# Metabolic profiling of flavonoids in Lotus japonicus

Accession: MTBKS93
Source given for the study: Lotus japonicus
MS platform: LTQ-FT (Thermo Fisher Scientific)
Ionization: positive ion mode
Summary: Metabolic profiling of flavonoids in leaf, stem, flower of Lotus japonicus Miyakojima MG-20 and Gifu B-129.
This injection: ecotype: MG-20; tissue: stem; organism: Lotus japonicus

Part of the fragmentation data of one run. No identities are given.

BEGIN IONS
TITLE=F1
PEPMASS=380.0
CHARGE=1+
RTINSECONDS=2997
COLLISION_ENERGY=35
311.9 100
310.9 42
312.9 13
309.9 11
315.0 1
END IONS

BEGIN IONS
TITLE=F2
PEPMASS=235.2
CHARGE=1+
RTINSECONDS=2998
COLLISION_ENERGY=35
86.0 100
86.9 6
195.0 2
END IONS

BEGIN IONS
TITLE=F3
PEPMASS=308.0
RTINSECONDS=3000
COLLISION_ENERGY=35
243.9 100
279.9 97
265.8 75
201.9 43
245.0 30
209.0 15
280.9 14
208.0 10
174.9 9
266.9 7
END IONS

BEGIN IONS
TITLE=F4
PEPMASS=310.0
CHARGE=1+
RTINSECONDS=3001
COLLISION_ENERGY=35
281.9 100
267.8 84
245.9 73
244.0 35
203.9 33
245.0 23
246.9 20
201.9 18
280.9 18
282.9 17
END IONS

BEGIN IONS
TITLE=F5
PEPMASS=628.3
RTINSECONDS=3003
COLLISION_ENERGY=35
481.1 100
482.3 39
463.2 35
381.9 17
545.4 12
539.1 11
550.5 10
506.9 10
590.1 10
586.5 10
END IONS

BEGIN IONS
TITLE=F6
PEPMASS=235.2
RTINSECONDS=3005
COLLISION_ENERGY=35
85.9 100
179.0 7
86.9 5
215.9 4
217.8 3
180.0 2
193.9 2
217.1 1
216.9 1
END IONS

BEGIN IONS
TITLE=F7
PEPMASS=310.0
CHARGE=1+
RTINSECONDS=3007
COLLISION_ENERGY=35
281.9 100
245.9 61
267.8 42
243.9 27
245.0 19
203.8 17
246.9 16
201.8 15
281.0 12
282.9 12
END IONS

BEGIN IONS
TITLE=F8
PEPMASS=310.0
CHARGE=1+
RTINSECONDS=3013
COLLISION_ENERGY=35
281.9 100
245.9 64
267.8 51
244.0 33
203.9 23
244.9 20
247.0 17
201.9 12
281.0 12
282.9 11
END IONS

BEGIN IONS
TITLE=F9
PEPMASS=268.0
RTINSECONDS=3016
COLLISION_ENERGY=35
239.8 100
203.9 50
201.9 20
240.8 11
238.8 9
165.8 7
166.9 7
167.9 6
212.0 6
202.9 5
END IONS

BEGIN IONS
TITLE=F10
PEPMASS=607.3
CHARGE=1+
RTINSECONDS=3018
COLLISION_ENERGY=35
395.2 100
396.2 24
397.2 19
448.1 16
363.1 7
575.2 5
195.1 4
577.2 3
394.1 3
227.1 2
END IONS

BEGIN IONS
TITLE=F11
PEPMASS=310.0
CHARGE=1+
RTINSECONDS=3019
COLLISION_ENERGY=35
281.9 100
245.9 62
267.8 49
244.0 33
203.9 21
245.0 19
246.9 14
283.0 12
280.9 11
201.9 10
END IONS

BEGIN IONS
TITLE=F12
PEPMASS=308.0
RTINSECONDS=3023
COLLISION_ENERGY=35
244.0 100
279.9 85
265.9 46
201.9 42
244.9 33
245.9 17
281.9 14
174.8 12
280.8 12
208.9 11
END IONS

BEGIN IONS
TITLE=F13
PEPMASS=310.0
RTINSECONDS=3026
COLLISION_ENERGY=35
281.9 100
246.0 66
267.8 40
244.0 39
245.0 23
201.9 22
203.9 18
247.0 16
282.9 13
176.8 12
END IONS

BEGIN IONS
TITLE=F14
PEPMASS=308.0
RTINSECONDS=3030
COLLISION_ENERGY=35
244.0 100
279.8 76
280.0 70
265.9 64
245.0 34
201.9 30
209.0 20
246.0 19
174.9 18
174.7 11
END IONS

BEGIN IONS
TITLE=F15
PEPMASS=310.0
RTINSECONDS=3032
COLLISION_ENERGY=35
281.9 100
246.0 92
244.0 66
267.9 44
267.7 36
203.9 24
245.1 21
244.9 20
281.0 20
176.8 17
END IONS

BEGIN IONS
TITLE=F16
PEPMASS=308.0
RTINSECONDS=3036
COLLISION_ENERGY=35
244.0 100
279.9 85
265.9 38
201.9 35
245.0 22
246.0 17
174.9 16
280.9 14
208.0 11
208.9 10
END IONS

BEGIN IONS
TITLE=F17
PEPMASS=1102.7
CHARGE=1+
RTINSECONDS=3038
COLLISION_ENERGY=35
665.4 100
666.5 40
745.1 39
666.3 39
614.2 38
874.3 37
873.3 32
1043.2 29
1083.1 29
647.2 28
END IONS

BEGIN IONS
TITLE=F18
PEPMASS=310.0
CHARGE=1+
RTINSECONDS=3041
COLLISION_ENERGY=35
281.9 100
246.0 73
267.8 43
243.9 25
203.9 25
246.9 24
209.0 23
281.0 19
244.9 17
283.0 15
END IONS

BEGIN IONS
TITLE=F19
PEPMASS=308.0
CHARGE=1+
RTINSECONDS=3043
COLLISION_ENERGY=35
279.9 100
243.9 100
201.9 47
265.8 39
245.0 33
208.9 20
208.0 19
209.1 18
175.0 17
281.8 16
END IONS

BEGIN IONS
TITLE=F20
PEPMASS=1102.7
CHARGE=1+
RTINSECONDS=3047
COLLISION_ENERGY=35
666.1 100
665.1 93
647.1 51
859.2 37
664.7 36
514.5 35
1043.4 30
1044.4 28
486.2 28
666.6 26
END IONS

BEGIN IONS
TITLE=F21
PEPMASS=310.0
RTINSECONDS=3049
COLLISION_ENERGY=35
281.9 100
246.0 76
267.8 40
244.9 35
243.9 33
203.9 25
282.9 25
246.9 21
247.1 20
281.0 19
END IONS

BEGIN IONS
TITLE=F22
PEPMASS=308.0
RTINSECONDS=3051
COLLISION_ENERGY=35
279.9 100
243.9 94
201.8 54
265.8 48
244.9 41
209.0 19
174.9 16
281.0 14
281.8 13
207.9 13
END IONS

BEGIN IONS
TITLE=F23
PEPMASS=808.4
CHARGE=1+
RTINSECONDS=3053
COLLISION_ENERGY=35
736.3 100
780.3 38
679.7 35
781.5 21
665.7 18
781.3 18
787.8 17
680.5 17
680.2 13
791.4 10
END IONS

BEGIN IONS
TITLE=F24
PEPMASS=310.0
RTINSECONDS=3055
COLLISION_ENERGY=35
281.9 100
246.0 73
267.8 58
244.0 30
203.8 23
245.0 22
246.9 18
282.9 14
201.9 14
280.8 12
END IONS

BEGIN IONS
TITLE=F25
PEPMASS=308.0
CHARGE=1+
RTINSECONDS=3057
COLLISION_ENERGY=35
243.9 100
279.9 94
265.9 44
245.0 38
201.9 31
280.9 14
174.9 12
208.9 11
281.9 9
207.9 7
END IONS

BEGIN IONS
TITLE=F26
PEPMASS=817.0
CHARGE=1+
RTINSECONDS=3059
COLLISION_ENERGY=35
439.9 100
441.9 48
437.9 31
441.0 19
345.9 18
534.0 10
343.8 10
344.0 10
438.9 8
533.8 7
END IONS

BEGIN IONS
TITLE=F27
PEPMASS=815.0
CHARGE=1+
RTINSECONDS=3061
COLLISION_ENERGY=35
439.9 100
437.9 69
441.9 28
345.9 20
343.8 15
531.9 11
438.9 11
533.9 10
241.9 10
440.9 9
END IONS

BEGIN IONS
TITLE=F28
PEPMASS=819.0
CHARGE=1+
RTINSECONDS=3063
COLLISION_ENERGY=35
439.8 100
441.9 75
437.9 19
443.9 17
346.0 16
440.8 16
533.9 14
442.8 13
347.9 11
535.8 8
END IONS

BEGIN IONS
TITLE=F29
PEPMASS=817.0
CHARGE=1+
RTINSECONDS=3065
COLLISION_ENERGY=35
439.9 100
441.9 46
437.9 40
533.8 22
440.9 19
345.9 18
343.9 12
347.9 12
443.9 8
438.9 8
END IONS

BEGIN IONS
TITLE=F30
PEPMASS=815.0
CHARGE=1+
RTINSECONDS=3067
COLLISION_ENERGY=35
439.9 100
438.0 94
343.9 18
441.8 17
438.9 15
345.9 14
533.9 13
531.9 12
440.9 9
241.9 9
END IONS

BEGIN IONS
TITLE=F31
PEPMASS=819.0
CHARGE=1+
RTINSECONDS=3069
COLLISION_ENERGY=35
441.9 100
439.8 92
440.9 32
443.9 29
442.9 19
345.9 16
437.9 16
347.9 14
533.9 13
535.9 13
END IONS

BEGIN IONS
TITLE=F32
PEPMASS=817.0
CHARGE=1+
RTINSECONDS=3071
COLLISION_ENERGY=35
439.9 100
438.0 46
441.9 32
440.9 16
345.9 15
533.9 12
242.0 9
343.9 9
438.9 8
619.0 6
END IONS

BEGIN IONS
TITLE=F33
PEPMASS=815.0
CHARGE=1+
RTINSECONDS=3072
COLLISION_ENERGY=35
439.8 100
437.9 55
343.8 26
441.8 19
345.9 19
533.8 17
438.8 15
442.1 15
619.0 12
441.5 11
END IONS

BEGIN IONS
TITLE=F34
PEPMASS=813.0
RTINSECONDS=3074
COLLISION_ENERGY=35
737.2 100
437.9 63
439.9 43
680.7 34
737.7 32
802.9 30
736.7 16
680.2 15
788.7 14
736.3 12
END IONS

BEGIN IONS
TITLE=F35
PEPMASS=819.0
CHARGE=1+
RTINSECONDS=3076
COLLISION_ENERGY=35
441.9 100
439.8 90
440.8 30
345.9 26
443.8 22
437.8 18
533.9 17
243.9 17
442.9 16
535.9 15
END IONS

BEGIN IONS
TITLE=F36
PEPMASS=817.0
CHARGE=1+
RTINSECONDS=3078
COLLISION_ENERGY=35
439.9 100
441.9 69
345.8 32
440.9 28
437.9 28
437.7 28
346.1 19
347.9 17
438.8 16
439.0 16
END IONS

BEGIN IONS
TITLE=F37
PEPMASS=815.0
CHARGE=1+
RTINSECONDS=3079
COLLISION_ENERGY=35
439.9 100
437.9 49
441.9 20
343.9 16
533.9 14
438.9 11
345.9 10
440.9 10
241.9 8
440.7 8
END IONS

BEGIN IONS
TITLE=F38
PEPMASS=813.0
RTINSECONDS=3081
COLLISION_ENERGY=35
737.2 100
437.9 84
439.9 47
680.7 37
802.8 33
737.7 28
736.8 24
788.8 18
681.2 15
680.4 14
END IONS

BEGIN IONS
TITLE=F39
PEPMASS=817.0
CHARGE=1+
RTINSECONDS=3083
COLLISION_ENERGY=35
439.9 100
441.9 58
437.8 34
440.9 21
345.8 14
438.8 14
438.1 12
533.9 12
533.7 11
443.9 11
END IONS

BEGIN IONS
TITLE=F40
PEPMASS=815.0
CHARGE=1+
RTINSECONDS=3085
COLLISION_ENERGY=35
439.9 100
437.9 93
441.9 25
345.9 20
438.9 19
343.9 17
533.9 15
440.8 12
531.9 11
241.9 9
END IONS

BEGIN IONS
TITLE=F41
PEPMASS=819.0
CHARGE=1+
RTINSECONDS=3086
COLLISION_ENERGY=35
439.9 100
441.9 85
345.9 19
440.9 19
443.9 18
437.8 16
442.9 16
347.9 14
533.8 13
535.8 12
END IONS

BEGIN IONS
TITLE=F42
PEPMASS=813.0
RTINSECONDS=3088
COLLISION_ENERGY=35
737.3 100
437.9 95
439.9 60
802.9 34
737.8 33
680.7 30
788.8 20
343.9 16
680.4 14
681.3 13
END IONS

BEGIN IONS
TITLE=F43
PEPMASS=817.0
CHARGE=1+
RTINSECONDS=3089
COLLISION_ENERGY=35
439.9 100
437.9 45
441.9 29
533.9 15
346.0 15
440.9 14
343.9 8
242.0 7
438.9 7
619.0 5
END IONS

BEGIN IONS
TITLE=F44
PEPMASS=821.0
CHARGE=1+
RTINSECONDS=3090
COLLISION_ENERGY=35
441.9 100
439.9 52
443.9 44
442.9 21
348.0 19
535.8 14
441.0 13
345.9 12
533.9 7
243.9 7
END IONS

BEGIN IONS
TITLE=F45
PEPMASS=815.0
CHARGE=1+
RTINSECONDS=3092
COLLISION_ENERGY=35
439.8 100
437.8 67
441.9 26
345.8 19
343.8 17
438.8 14
533.8 13
346.1 11
241.9 9
531.8 9
END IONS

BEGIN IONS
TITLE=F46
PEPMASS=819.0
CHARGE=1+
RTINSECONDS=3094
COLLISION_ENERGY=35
439.9 100
441.9 86
443.9 23
345.9 22
440.8 20
347.9 19
533.9 16
442.8 15
437.9 14
535.9 14
END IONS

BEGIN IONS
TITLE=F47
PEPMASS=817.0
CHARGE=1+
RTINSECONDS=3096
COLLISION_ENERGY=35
439.9 100
441.9 61
437.9 40
345.9 15
347.9 14
443.0 14
619.1 13
533.7 12
346.1 12
440.8 12
END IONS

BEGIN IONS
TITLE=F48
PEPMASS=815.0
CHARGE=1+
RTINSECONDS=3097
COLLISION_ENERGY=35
439.9 100
437.9 59
441.0 37
534.0 34
441.9 24
440.1 24
551.8 19
438.9 19
455.2 19
441.6 18
END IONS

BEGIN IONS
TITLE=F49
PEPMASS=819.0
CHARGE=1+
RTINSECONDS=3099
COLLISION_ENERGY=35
439.9 100
441.9 92
346.0 22
438.0 20
441.0 19
443.9 16
347.9 15
442.9 14
533.9 12
535.9 10
END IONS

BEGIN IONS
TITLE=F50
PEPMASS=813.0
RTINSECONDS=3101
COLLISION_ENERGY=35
437.9 100
737.3 77
439.9 69
680.8 43
802.8 41
681.1 28
737.8 27
736.3 25
736.6 20
531.8 19
END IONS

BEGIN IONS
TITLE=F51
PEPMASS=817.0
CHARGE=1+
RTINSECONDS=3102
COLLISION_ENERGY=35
439.9 100
441.9 46
437.9 35
345.9 19
440.9 17
533.8 14
343.9 9
241.9 8
438.8 8
439.0 8
END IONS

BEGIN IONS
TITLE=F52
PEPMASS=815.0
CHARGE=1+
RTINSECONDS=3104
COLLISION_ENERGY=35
439.9 100
437.8 87
441.9 20
438.9 19
345.9 17
533.9 14
343.8 13
531.9 12
440.9 10
242.0 9
END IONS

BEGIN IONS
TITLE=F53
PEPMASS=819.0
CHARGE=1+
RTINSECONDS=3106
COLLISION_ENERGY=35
441.8 100
439.8 82
440.9 30
443.8 20
442.8 20
437.9 18
345.9 16
347.9 16
438.9 11
242.0 10
END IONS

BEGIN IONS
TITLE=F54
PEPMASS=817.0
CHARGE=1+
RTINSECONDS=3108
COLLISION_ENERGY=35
439.9 100
437.9 47
441.9 27
346.0 17
440.9 15
533.9 12
343.9 9
438.9 8
242.0 8
531.9 6
END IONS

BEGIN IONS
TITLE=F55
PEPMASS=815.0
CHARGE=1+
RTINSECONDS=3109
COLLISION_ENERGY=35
439.8 100
437.9 70
441.9 28
441.6 20
343.8 17
533.9 17
438.8 15
345.9 15
440.9 12
457.5 11
END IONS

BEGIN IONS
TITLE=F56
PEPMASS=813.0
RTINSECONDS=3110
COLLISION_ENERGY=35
737.3 100
437.9 93
439.9 49
802.8 44
737.6 35
680.7 34
737.8 32
736.8 28
788.7 20
681.4 18
END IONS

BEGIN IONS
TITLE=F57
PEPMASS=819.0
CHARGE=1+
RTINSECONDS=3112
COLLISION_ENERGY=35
439.9 100
441.8 85
437.9 20
345.9 20
440.8 17
443.9 15
535.9 14
442.9 14
533.9 13
347.8 12
END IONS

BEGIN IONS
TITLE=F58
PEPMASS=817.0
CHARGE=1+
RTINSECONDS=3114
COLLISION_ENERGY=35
439.9 100
437.9 46
441.9 33
440.9 15
346.0 15
533.8 12
343.9 9
438.9 9
242.0 6
347.9 6
END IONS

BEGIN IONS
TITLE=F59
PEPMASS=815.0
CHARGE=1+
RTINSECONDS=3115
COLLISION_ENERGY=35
439.9 100
437.9 71
343.9 24
441.9 23
345.9 18
438.9 17
533.9 15
440.8 11
241.9 10
532.0 9
END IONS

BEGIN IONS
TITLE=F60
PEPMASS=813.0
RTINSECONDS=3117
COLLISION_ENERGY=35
437.9 100
737.3 92
439.9 60
680.8 36
737.8 31
802.8 23
736.6 21
788.8 20
343.9 19
802.5 18
END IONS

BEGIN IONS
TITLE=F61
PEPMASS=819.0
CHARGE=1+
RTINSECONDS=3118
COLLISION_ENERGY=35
439.8 100
441.8 85
443.9 32
440.9 25
437.9 16
535.9 14
442.8 14
345.8 13
534.9 10
533.8 9
END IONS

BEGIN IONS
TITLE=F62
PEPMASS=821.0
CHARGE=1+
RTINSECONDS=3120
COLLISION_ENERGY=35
441.9 100
439.9 45
443.8 33
442.9 16
535.8 14
347.8 13
440.9 12
345.9 10
621.0 6
444.8 6
END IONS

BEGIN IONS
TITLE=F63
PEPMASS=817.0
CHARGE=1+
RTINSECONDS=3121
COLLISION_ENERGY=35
439.9 100
441.8 65
438.0 29
440.9 25
345.9 16
533.9 15
438.9 13
618.8 11
347.8 11
242.0 10
END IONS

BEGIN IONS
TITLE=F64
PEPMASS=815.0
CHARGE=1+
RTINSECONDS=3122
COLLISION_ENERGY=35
439.9 100
437.9 46
441.9 25
345.8 16
533.9 13
347.9 12
346.1 12
440.9 12
343.9 12
619.0 11
END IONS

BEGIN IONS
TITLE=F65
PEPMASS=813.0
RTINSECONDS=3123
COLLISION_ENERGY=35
736.8 100
737.3 56
802.4 37
680.4 35
438.0 30
680.8 20
737.8 18
788.5 18
788.8 11
679.8 10
END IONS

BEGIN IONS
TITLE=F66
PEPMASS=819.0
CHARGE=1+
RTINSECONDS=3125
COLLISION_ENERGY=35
439.9 100
441.9 87
438.0 20
440.9 20
345.9 19
347.9 15
533.9 14
442.9 12
443.8 12
535.9 11
END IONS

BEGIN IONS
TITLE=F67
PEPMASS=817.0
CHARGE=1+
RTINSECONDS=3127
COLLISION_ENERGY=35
439.8 100
441.9 42
437.9 40
440.9 23
345.8 20
533.9 15
438.9 11
535.8 9
343.9 8
347.9 8
END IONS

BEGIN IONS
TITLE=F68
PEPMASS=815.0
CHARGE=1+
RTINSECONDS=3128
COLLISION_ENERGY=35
437.9 100
439.9 91
344.0 18
438.9 15
346.0 14
531.9 12
533.9 10
440.9 10
242.0 9
441.9 7
END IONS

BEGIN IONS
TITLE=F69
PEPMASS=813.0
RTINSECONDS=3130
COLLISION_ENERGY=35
736.9 100
737.3 59
680.5 43
802.4 41
438.0 32
680.8 22
788.4 21
737.7 21
788.8 13
722.8 10
END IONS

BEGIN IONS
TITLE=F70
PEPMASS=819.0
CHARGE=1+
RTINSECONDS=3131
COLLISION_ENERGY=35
439.9 100
441.9 84
437.9 21
346.0 19
440.9 18
347.9 16
443.9 15
533.9 15
442.9 13
535.9 12
END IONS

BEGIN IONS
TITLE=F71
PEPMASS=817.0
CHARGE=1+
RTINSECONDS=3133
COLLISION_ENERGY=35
439.9 100
441.9 70
437.8 44
440.9 24
345.9 19
534.0 16
535.9 12
438.9 11
347.9 11
242.0 10
END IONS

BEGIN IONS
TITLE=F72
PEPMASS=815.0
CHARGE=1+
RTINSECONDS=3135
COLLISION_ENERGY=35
439.8 100
437.9 91
441.9 21
343.8 16
438.9 16
345.9 14
531.9 12
533.9 12
440.8 10
242.0 10
END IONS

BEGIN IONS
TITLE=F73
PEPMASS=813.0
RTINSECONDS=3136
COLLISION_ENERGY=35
737.3 100
437.9 89
439.9 45
680.7 41
802.7 37
736.8 29
737.8 28
788.8 22
343.9 15
736.3 14
END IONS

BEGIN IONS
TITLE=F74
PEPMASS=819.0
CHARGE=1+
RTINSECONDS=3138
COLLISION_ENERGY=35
439.9 100
441.9 89
440.9 20
438.0 19
346.0 18
533.9 14
442.9 13
347.9 12
443.9 12
535.9 10
END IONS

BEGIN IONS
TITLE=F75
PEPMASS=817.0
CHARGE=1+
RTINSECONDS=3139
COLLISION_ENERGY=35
439.9 100
438.0 47
441.9 26
440.9 15
345.9 14
533.9 12
343.9 11
438.9 9
242.1 8
531.9 5
END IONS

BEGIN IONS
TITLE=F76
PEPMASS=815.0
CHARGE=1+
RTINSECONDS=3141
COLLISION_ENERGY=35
437.9 100
439.8 95
441.9 18
343.9 15
438.9 14
345.9 14
531.9 13
533.9 12
241.9 10
440.8 9
END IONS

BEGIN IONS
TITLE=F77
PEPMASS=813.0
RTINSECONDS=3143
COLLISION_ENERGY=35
737.4 100
437.8 76
439.9 40
680.8 38
802.8 32
788.7 19
736.7 19
680.1 15
532.0 15
803.3 14
END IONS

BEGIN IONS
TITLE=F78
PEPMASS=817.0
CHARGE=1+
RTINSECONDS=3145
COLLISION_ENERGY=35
439.8 100
441.9 52
437.8 34
438.0 34
440.8 19
533.9 17
345.9 15
343.8 10
438.9 10
242.0 9
END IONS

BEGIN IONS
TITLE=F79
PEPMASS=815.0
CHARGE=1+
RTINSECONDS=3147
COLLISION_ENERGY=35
439.9 100
438.0 87
343.9 20
441.9 20
345.9 19
438.8 15
533.8 15
242.0 13
532.0 12
440.8 11
END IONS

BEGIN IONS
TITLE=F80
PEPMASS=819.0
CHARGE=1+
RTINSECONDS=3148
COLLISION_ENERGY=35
441.9 100
439.8 90
345.9 20
440.9 20
443.8 19
444.0 18
442.9 16
347.9 16
437.9 12
535.9 12
END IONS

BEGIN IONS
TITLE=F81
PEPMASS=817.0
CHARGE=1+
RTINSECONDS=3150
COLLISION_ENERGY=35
439.9 100
441.9 47
437.9 38
345.9 19
440.9 14
533.9 12
534.1 11
438.9 10
347.9 9
343.9 8
END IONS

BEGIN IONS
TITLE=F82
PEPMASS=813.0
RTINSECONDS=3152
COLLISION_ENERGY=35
736.9 100
737.3 57
802.4 42
680.4 39
438.0 34
680.8 20
737.8 18
788.4 15
788.8 13
802.8 12
END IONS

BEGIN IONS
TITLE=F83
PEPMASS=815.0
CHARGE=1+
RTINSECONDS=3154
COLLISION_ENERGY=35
438.0 100
439.9 97
343.9 18
438.9 14
345.9 14
533.9 13
242.0 10
441.9 10
440.9 10
531.9 10
END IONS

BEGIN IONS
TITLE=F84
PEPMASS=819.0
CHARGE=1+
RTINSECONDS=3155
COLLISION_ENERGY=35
439.9 100
441.9 90
437.9 21
440.9 19
345.9 17
533.9 14
347.9 14
442.9 13
535.9 13
443.9 12
END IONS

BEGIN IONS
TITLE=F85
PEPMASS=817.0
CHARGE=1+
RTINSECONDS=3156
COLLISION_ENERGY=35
439.9 100
437.9 45
441.9 30
440.9 15
533.9 13
345.9 13
343.9 9
242.0 8
438.9 8
531.9 6
END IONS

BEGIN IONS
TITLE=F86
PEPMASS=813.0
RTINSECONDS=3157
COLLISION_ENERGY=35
437.9 100
737.2 91
439.9 53
802.7 42
736.8 41
737.7 28
680.8 27
788.9 22
680.3 20
802.3 18
END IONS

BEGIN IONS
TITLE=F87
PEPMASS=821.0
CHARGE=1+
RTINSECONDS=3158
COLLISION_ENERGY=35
441.9 100
439.9 60
443.8 44
442.9 24
347.8 18
440.9 14
345.9 12
535.9 12
621.0 10
537.8 9
END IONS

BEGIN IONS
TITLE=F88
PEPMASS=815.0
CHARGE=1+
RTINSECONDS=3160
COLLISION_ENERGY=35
437.9 100
439.9 75
343.9 16
438.9 12
531.9 12
346.0 11
242.0 9
533.9 9
440.9 9
441.9 7
END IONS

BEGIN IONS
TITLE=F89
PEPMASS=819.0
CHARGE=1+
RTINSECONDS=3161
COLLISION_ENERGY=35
441.9 100
439.8 60
443.9 36
347.9 34
440.8 32
441.5 25
442.9 21
442.7 18
534.9 16
535.9 16
END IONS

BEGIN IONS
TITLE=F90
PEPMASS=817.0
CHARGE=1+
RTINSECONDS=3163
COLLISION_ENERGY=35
439.9 100
437.9 43
441.9 27
345.9 15
440.9 14
533.9 12
343.9 9
438.9 7
242.0 7
531.9 6
END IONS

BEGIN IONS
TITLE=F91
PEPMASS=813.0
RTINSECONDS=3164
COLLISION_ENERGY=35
737.2 100
437.9 92
439.9 73
737.8 56
680.7 45
736.8 41
788.7 32
802.8 30
680.3 22
736.4 19
END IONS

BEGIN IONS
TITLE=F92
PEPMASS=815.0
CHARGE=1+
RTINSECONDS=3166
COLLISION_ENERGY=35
439.9 100
437.9 61
345.9 23
441.9 22
438.9 20
533.9 17
343.9 14
241.9 10
440.9 9
531.8 9
END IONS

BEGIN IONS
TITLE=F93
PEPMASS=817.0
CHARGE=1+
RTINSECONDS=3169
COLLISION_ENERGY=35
439.9 100
441.9 40
437.9 38
345.9 17
533.9 15
440.9 14
343.9 10
438.9 8
241.9 8
531.8 5
END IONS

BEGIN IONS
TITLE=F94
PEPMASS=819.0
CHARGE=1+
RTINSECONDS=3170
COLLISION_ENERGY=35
439.9 100
441.9 77
440.9 19
438.0 19
346.0 18
442.9 13
347.9 13
533.9 12
443.9 11
535.9 9
END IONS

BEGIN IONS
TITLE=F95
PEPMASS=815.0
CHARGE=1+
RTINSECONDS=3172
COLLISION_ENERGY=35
437.9 100
439.9 96
343.9 17
438.9 16
345.9 16
441.9 15
533.9 15
531.9 11
440.9 10
242.0 9
END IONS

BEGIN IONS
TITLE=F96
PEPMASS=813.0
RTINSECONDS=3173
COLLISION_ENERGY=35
736.9 100
737.3 58
680.3 36
802.4 32
438.0 29
788.3 19
680.8 19
737.8 17
788.8 11
723.0 10
END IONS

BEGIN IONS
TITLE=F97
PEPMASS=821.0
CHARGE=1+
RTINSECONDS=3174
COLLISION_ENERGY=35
441.9 100
439.9 43
443.8 41
442.9 17
347.8 13
535.9 13
345.9 9
440.9 7
243.9 6
349.8 6
END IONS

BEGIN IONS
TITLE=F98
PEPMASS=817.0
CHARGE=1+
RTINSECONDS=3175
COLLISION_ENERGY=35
439.9 100
441.9 62
437.9 41
440.9 18
346.0 17
533.9 17
443.9 12
347.9 11
438.9 10
343.9 10
END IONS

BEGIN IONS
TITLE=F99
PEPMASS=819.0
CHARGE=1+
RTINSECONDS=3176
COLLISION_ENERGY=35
441.8 100
439.9 95
440.9 29
443.8 22
442.9 20
345.8 20
437.9 17
242.0 16
535.9 15
347.9 13
END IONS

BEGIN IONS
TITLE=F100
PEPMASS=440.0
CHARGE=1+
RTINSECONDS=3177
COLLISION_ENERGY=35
345.8 100
242.0 68
243.9 38
180.0 18
346.8 12
344.9 9
403.9 9
243.0 9
199.9 6
354.8 6
END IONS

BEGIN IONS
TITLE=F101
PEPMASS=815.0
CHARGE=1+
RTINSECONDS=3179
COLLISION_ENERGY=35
439.9 100
437.9 84
441.9 23
345.9 22
343.9 16
438.9 14
533.9 14
241.9 13
440.9 11
531.8 11
END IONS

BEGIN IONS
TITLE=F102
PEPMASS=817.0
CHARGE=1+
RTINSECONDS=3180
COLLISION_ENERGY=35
439.9 100
441.9 44
437.9 36
533.8 18
345.9 17
440.9 16
438.9 12
343.9 10
242.0 7
347.9 7
END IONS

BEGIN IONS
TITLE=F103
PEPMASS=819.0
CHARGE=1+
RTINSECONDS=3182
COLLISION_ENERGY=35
441.9 100
439.9 97
442.8 36
441.0 35
443.8 34
345.9 18
347.8 16
437.9 12
535.8 9
439.0 9
END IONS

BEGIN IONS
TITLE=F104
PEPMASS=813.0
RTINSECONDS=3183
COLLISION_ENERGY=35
437.9 100
737.1 74
439.9 56
802.8 40
680.6 23
788.8 21
737.8 20
680.2 16
533.9 14
681.3 14
END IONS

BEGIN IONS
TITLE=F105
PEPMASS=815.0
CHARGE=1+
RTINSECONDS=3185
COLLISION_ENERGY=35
438.0 100
439.9 91
343.9 19
438.9 16
345.9 13
531.9 13
533.9 11
440.9 11
441.9 10
241.9 10
END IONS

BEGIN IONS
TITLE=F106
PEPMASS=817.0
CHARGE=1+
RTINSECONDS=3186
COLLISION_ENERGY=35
439.9 100
441.9 39
438.0 37
440.9 17
438.9 16
345.8 14
533.9 8
343.8 7
242.0 7
443.8 7
END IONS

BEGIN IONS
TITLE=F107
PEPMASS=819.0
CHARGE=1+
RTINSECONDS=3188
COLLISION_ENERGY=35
439.9 100
441.9 87
345.9 19
437.9 18
440.9 17
443.8 16
442.9 14
347.9 12
533.9 11
535.9 10
END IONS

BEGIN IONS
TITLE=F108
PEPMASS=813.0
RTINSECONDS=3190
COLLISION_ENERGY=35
437.9 100
737.3 84
439.9 65
802.8 37
680.7 33
737.8 25
736.7 19
680.3 17
788.6 17
736.3 15
END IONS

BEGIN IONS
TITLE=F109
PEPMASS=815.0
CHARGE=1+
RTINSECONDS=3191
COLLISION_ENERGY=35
437.9 100
439.9 93
441.9 18
345.9 18
343.9 17
438.9 16
533.9 13
531.9 13
242.0 11
440.9 10
END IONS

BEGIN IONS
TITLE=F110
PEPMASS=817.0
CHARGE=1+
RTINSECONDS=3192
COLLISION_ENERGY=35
439.9 100
437.9 39
441.9 36
345.8 16
440.9 15
533.9 12
347.8 7
535.8 7
242.0 7
343.8 7
END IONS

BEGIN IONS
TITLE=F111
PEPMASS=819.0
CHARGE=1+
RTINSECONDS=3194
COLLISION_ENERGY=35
441.8 100
439.9 92
440.8 23
443.9 21
347.8 18
442.8 15
348.1 15
345.8 14
438.0 13
534.0 12
END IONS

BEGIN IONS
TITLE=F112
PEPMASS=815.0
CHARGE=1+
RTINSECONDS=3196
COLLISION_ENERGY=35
437.9 100
439.9 98
441.9 23
343.9 19
346.0 17
533.9 16
438.9 16
531.9 13
242.0 12
440.9 10
END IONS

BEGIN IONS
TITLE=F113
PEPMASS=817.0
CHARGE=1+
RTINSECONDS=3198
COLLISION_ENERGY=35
439.9 100
441.9 64
440.9 28
437.8 26
345.9 23
533.9 17
347.9 14
442.9 12
343.9 9
457.3 9
END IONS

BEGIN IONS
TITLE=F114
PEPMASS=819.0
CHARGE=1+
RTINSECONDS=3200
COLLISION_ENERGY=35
439.9 100
441.9 90
440.9 22
345.8 21
437.9 19
443.9 16
347.9 15
442.9 15
533.8 12
535.8 10
END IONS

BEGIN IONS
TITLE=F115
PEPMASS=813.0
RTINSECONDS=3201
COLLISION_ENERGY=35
437.9 100
737.3 85
439.8 69
802.7 63
680.7 32
736.7 31
438.8 21
788.6 21
680.2 20
343.9 19
END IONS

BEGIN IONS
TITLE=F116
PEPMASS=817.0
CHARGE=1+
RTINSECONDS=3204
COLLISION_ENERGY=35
439.9 100
441.9 58
440.9 36
437.9 31
533.8 21
345.9 18
443.9 15
347.9 11
343.9 11
442.9 10
END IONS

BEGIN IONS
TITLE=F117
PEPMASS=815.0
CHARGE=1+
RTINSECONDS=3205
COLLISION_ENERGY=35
439.9 100
437.9 77
441.9 25
345.9 18
438.9 16
533.9 15
343.9 13
440.9 12
241.9 11
531.9 10
END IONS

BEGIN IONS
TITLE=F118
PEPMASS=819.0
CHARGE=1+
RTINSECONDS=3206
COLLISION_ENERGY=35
439.9 100
441.9 87
438.0 20
345.9 18
440.9 17
443.9 15
347.9 14
535.8 12
533.9 11
442.8 10
END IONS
